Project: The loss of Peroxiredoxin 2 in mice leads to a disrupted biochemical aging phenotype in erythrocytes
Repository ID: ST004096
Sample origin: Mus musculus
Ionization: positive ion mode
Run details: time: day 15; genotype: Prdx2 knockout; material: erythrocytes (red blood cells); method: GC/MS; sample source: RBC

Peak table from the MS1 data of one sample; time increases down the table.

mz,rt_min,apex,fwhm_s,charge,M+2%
272.3,14.72,1.8e5,2,-,-
357.3,14.72,1.8e5,2,-,-
258.4,14.72,1.7e5,1,-,-
315.3,14.72,1.6e5,2,-,-
239.1,14.72,1.6e5,2,-,-
416.2,14.72,1.3e5,1,1,-
236.4,14.72,1.3e5,2,-,-
364.0,14.72,1.3e5,1,-,-
338.7,14.72,1.3e5,1,-,-
269.2,14.72,1.2e5,3,-,-
317.4,14.72,1.2e5,2,-,-
316.3,14.72,1.2e5,2,-,-
361.4,14.72,1.1e5,2,-,-
298.6,14.72,1.1e5,3,-,-
286.2,14.72,1.0e5,2,-,-
244.1,14.72,9.7e4,2,-,-
440.1,14.72,9.1e4,1,-,-
415.2,14.72,8.6e4,2,-,-
237.2,14.72,8.3e4,1,-,-
318.4,14.72,8.3e4,1,-,-
295.2,14.72,7.7e4,2,-,-
347.2,14.72,7.6e4,2,-,-
251.9,14.72,7.5e4,2,-,-
428.3,14.72,7.3e4,2,-,-
223.3,14.72,7.3e4,3,-,-
462.8,14.72,6.6e4,1,-,-
270.5,14.72,6.2e4,2,-,-
140.2,14.72,2.6e5,2,-,-
253.1,14.72,2.6e5,1,-,-
242.3,14.72,2.5e5,1,-,-
65.1,14.72,2.2e5,1,-,-
287.3,14.72,2.2e5,1,-,-
324.1,14.72,2.2e5,2,-,-
312.3,14.72,2.2e5,1,-,-
243.3,14.72,2.2e5,1,-,-
226.3,14.72,2.1e5,1,-,-
429.2,14.72,2.1e5,4,-,-
66.0,14.72,2.0e5,2,-,-
363.5,14.72,2.0e5,2,-,-
364.7,14.72,2.0e5,1,-,-
210.2,14.72,2.0e5,2,-,-
240.2,14.72,1.9e5,2,-,-
271.3,14.72,1.9e5,2,-,-
250.2,14.72,1.9e5,1,-,-
342.1,14.72,1.8e5,4,-,-
300.9,14.72,1.8e5,2,-,-
100.2,14.72,1.8e5,2,-,-
310.5,14.72,1.6e5,1,-,-
442.3,14.72,1.5e5,2,-,-
244.5,14.72,1.5e5,1,-,-
349.5,14.72,1.5e5,1,-,-
358.7,14.72,1.4e5,1,-,-
280.1,14.72,1.4e5,3,-,-
251.1,14.72,1.3e5,2,-,-
455.1,14.72,1.3e5,2,-,-
87.1,14.72,1.3e5,2,-,-
288.4,14.72,1.3e5,2,-,-
60.1,14.72,1.3e5,2,-,-
345.3,14.72,1.2e5,2,-,-
323.1,14.72,1.2e5,2,-,-
322.3,14.72,1.1e5,2,-,-
350.4,14.72,1.0e5,1,-,-
441.4,14.72,1.0e5,1,-,-
441.1,14.72,1.0e5,2,-,-
224.9,14.72,9.8e4,3,-,-
453.3,14.72,9.3e4,1,-,-
304.2,14.72,9.3e4,1,-,-
446.2,14.72,9.2e4,1,-,-
88.0,14.72,8.9e4,2,-,-
454.4,14.72,8.9e4,1,-,-
319.6,14.72,8.7e4,1,-,-
309.3,14.72,8.3e4,2,-,-
425.4,14.72,7.8e4,1,-,-
431.1,14.72,7.7e4,2,1,-
426.6,14.72,7.2e4,2,-,-
290.3,14.72,6.9e4,2,-,-
346.5,14.72,6.7e4,1,-,-
337.6,14.72,6.5e4,2,-,-
224.2,14.72,6.1e4,2,-,-
388.0,14.72,6.0e4,1,-,-
313.0,14.73,2.2e5,3,-,-
222.3,14.73,1.8e5,3,-,-
225.4,14.73,1.6e5,2,-,-
89.9,14.73,1.5e5,3,-,-
238.2,14.73,1.2e5,2,-,-
430.3,14.73,1.2e5,3,1,27
323.7,14.73,1.1e5,2,-,-
284.5,14.73,8.6e4,2,-,-
294.3,14.73,6.3e4,3,-,-
296.1,14.73,6.2e4,1,-,-
252.5,14.73,5.9e4,3,-,-
266.2,14.73,1.0e5,4,-,-
428.8,14.73,9.5e4,3,-,-
116.5,14.74,8.7e4,2,-,-
355.8,14.74,6.5e4,1,-,-
265.8,14.75,9.1e4,4,-,-
190.6,14.76,1.7e5,1,-,-
265.1,14.76,1.3e5,4,-,-
204.9,14.76,1.1e5,2,-,-
339.1,14.76,5.9e4,2,-,-
355.1,14.77,1.7e5,3,1,27
339.5,14.77,6.9e4,3,-,-
368.6,14.78,7.6e4,4,-,-
279.4,14.78,6.0e4,1,-,-
97.2,14.79,8.4e4,3,-,-
329.0,14.79,1.1e5,2,-,-
241.2,14.79,6.2e4,2,-,-
428.8,14.80,9.7e4,1,-,-
401.2,14.80,7.5e4,3,1,-
204.3,14.80,8.1e4,1,-,-
71.4,14.80,7.8e4,2,-,-
328.0,14.80,7.4e4,3,-,-
190.1,14.81,8.1e4,2,-,-
368.4,14.81,6.6e4,2,-,-
119.1,14.81,1.2e5,1,-,-
430.3,14.81,8.4e4,2,-,-
268.1,14.81,7.4e4,2,-,-
264.8,14.82,9.4e4,2,-,-
118.0,14.82,6.6e4,2,-,-
83.1,14.82,7.6e4,2,-,-
343.3,14.82,7.0e4,1,-,-
125.1,14.82,6.2e4,2,-,-
279.6,14.83,8.8e4,1,-,-
176.8,14.83,6.8e4,2,-,-
203.2,14.83,6.7e4,2,-,-
222.3,14.83,6.6e4,2,-,-
76.9,14.83,9.7e4,2,-,-
128.8,14.83,9.6e4,2,-,-
328.2,14.83,6.4e4,2,-,-
415.5,14.83,6.4e4,2,-,-
428.8,14.84,8.5e4,1,-,-
148.9,14.84,1.2e5,2,-,-
192.1,14.85,9.2e4,2,-,-
162.8,14.85,8.5e4,3,-,-
267.1,14.85,1.9e5,5,-,-
96.7,14.86,9.0e4,2,-,-
163.2,14.86,8.0e4,2,-,-
195.1,14.86,6.4e4,2,-,-
250.9,14.86,7.2e4,3,-,-
269.1,14.87,7.2e4,2,-,-
327.9,14.87,6.5e4,4,-,-
132.3,14.87,1.0e5,2,-,-
117.1,14.87,9.2e4,8,-,-
205.0,14.88,1.4e5,1,-,-
80.8,14.88,8.0e4,2,-,-
354.6,14.88,6.9e4,2,-,-
220.8,14.88,6.9e4,2,-,-
340.3,14.89,8.7e4,2,-,-
313.2,14.89,6.7e4,1,-,-
355.2,14.89,1.3e5,7,-,-
97.1,14.89,6.3e4,1,-,-
205.3,14.90,1.1e5,2,-,-
128.8,14.90,7.1e4,2,-,-
399.0,14.90,6.2e4,1,1,-
71.9,14.90,7.4e4,2,-,-
145.2,14.90,7.4e4,5,-,-
105.1,14.91,6.0e4,2,-,-
76.1,14.91,7.7e4,2,-,-
211.1,14.91,6.2e4,1,-,-
204.3,14.92,9.5e4,2,-,-
194.1,14.92,8.9e4,3,-,-
195.2,14.92,8.0e4,1,-,-
189.9,14.92,5.8e4,3,-,-
206.2,14.92,2.5e5,2,-,-
249.2,14.92,7.7e4,2,-,-
266.3,14.92,7.1e4,2,-,-
356.1,14.93,8.4e4,3,-,-
165.1,14.93,7.8e4,2,-,-
284.1,14.94,6.5e4,3,-,-
431.2,14.94,5.9e4,2,-,-
220.7,14.94,1.1e5,2,-,-
326.8,14.94,9.9e4,2,-,-
223.0,14.94,7.2e4,1,-,-
78.1,14.94,6.7e4,5,-,-
268.1,14.94,5.9e4,5,-,-
55.2,14.95,8.7e4,4,-,-
326.1,14.95,8.4e4,2,-,-
250.9,14.95,6.3e4,2,-,-
146.2,14.95,9.7e4,5,-,-
295.1,14.96,7.9e4,1,-,-
189.0,14.96,6.6e4,1,-,-
96.9,14.96,6.3e4,1,-,-
355.0,14.96,1.3e5,2,-,-
222.2,14.96,7.0e4,2,-,-
190.4,14.96,1.0e5,2,-,-
192.1,14.97,1.2e5,3,-,-
210.2,14.97,8.0e4,4,-,-
117.1,14.97,1.1e5,3,-,-
249.0,14.97,1.1e5,2,-,-
251.2,14.97,6.4e4,2,-,-
339.6,14.98,5.9e4,3,-,-
206.0,14.98,2.6e5,3,-,-
503.5,14.98,6.3e4,2,1,-
96.8,14.99,8.2e4,3,-,-
134.4,14.99,7.7e4,2,-,-
69.2,14.99,6.1e4,2,-,-
343.0,14.99,1.3e5,3,-,-
355.2,14.99,1.6e5,5,-,-
145.1,14.99,8.5e4,3,-,-
129.0,14.99,7.4e4,3,-,-
